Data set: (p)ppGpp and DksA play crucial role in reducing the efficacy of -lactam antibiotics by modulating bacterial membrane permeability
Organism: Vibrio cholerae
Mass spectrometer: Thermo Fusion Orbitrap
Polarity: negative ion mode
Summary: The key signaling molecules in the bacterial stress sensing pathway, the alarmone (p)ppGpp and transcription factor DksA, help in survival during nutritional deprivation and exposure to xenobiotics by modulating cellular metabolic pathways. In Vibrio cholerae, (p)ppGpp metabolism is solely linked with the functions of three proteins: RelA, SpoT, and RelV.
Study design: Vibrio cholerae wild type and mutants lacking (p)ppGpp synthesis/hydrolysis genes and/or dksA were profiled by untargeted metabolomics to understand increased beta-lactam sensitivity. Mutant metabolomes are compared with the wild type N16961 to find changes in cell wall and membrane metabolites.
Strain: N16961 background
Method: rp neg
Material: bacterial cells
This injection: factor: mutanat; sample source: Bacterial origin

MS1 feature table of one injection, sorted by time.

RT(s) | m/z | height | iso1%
391 | 134.0471 | 3.3e4 | -
391 | 233.8611 | 4.9e3 | -
391 | 199.8869 | 4.6e3 | -
391 | 224.9993 | 4.0e3 | -
391 | 447.9188 | 3.4e3 | -
391 | 215.0098 | 3.2e3 | -
391 | 167.8366 | 3.0e3 | -
391 | 385.8737 | 2.8e3 | -
393 | 456.8789 | 4.4e3 | -
393 | 461.8815 | 4.1e3 | -
393 | 179.0561 | 3.5e3 | -
393 | 281.8540 | 3.0e3 | -
394 | 358.1986 | 1.8e4 | -
394 | 113.0606 | 6.7e3 | -
394 | 464.8789 | 5.2e3 | -
394 | 90.7731 | 5.0e3 | -
394 | 344.9115 | 4.5e3 | -
394 | 269.8452 | 4.2e3 | -
394 | 124.0402 | 4.1e3 | -
394 | 303.8963 | 3.3e3 | -
394 | 158.0458 | 3.1e3 | -
396 | 100.9334 | 3.2e4 | -
396 | 523.0851 | 2.8e4 | -
396 | 398.8868 | 3.7e3 | -
396 | 142.9750 | 3.3e3 | -
396 | 357.8729 | 2.9e3 | -
398 | 332.1618 | 2.2e4 | -
398 | 91.0141 | 1.8e4 | -
398 | 207.8368 | 1.3e4 | -
398 | 163.0400 | 1.0e4 | -
398 | 311.0411 | 9.4e3 | -
400 | 453.0820 | 1.1e4 | -
400 | 114.9896 | 7.7e3 | -
400 | 243.9471 | 4.6e3 | -
400 | 267.0099 | 3.7e3 | -
400 | 126.9791 | 3.5e3 | -
402 | 330.2036 | 1.5e4 | -
402 | 332.9221 | 7.6e3 | -
402 | 136.8629 | 6.5e3 | -
402 | 598.1613 | 3.9e3 | -
